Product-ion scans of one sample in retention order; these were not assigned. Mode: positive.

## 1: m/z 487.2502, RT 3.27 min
<peaks>
261.120[260]
263.136[999]
264.139[138]
279.130[56]
291.166[86]
296.193[62]
328.160[68]
360.188[453]
361.191[96]
372.187[75]
484.237[320]
485.238[213]
485.270[136]
487.251[175]
</peaks>

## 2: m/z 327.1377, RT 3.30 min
<peaks>
251.077[28]
254.135[21]
264.157[46]
265.094[58]
279.206[19]
282.130[149]
283.105[24]
283.134[41]
284.115[49]
293.088[48]
311.098[33]
324.192[24]
325.208[121]
327.137[999]
</peaks>

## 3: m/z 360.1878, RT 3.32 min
<peaks>
245.126[63]
259.104[25]
263.135[353]
264.139[25]
298.176[26]
311.171[29]
313.186[58]
314.190[28]
315.202[46]
329.088[56]
330.181[34]
343.162[28]
357.177[999]
358.180[534]
</peaks>

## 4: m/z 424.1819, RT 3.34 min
<peaks>
249.119[147]
259.105[190]
264.060[223]
313.151[476]
341.089[334]
357.155[689]
358.160[226]
359.171[197]
375.166[275]
385.150[195]
403.160[999]
404.163[418]
421.172[320]
422.260[422]
</peaks>

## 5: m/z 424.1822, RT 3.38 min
<peaks>
255.110[369]
290.114[325]
313.151[409]
325.151[519]
341.090[230]
357.155[751]
362.134[634]
375.166[357]
403.160[999]
404.163[415]
421.170[895]
422.173[329]
422.259[437]
424.182[322]
</peaks>

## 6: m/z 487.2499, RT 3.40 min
<peaks>
261.120[374]
263.136[999]
265.151[374]
296.192[262]
302.147[245]
310.115[246]
356.156[501]
360.186[314]
376.181[392]
484.217[284]
484.240[534]
485.234[396]
485.268[390]
487.255[753]
</peaks>

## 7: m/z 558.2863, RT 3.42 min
<peaks>
263.135[57]
266.099[768]
267.102[95]
294.093[999]
295.097[109]
302.146[680]
303.150[125]
330.141[314]
331.144[55]
343.158[103]
401.235[55]
427.191[54]
441.161[58]
558.287[51]
</peaks>

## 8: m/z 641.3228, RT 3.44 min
<peaks>
266.110[515]
285.084[515]
302.146[165]
309.175[999]
310.176[222]
323.191[196]
326.203[290]
328.161[162]
343.164[897]
344.167[186]
355.132[571]
360.187[189]
385.182[709]
413.177[403]
</peaks>

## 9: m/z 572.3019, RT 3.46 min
<peaks>
285.084[81]
286.087[13]
316.162[999]
317.165[150]
342.177[13]
344.157[319]
345.159[69]
355.132[17]
376.219[63]
383.224[16]
441.208[40]
442.211[14]
473.270[62]
474.273[18]
</peaks>

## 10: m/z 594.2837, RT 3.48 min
<peaks>
285.083[9]
309.175[24]
338.143[8]
384.148[6]
481.200[103]
482.204[19]
594.284[999]
</peaks>

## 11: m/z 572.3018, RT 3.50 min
<peaks>
263.135[79]
266.100[38]
283.112[68]
285.083[53]
294.094[35]
309.175[227]
310.177[45]
316.162[999]
317.165[184]
344.157[365]
345.159[86]
376.220[65]
441.208[53]
473.270[74]
</peaks>

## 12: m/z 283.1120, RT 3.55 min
<peaks>
241.092[66]
253.059[56]
253.152[155]
254.152[111]
263.127[76]
264.108[62]
264.155[75]
265.176[102]
266.100[58]
266.173[69]
267.074[312]
281.003[102]
281.143[165]
283.112[999]
</peaks>

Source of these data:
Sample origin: Streptomyces sp. S29 and Botrytis cinerea
Instrument: Bruker maXis II
Preparation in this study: Sec-butanol extracts of ISP2 cultures, desferrioxamine-rich fractions, LC-MS on a Bruker maXis II.
This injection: treatment: co-culture with Botrytis cinerea; medium: ISP2
Data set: Lupine rhizosphere culture collection - Streptomyces sp. S29 coculture dataset
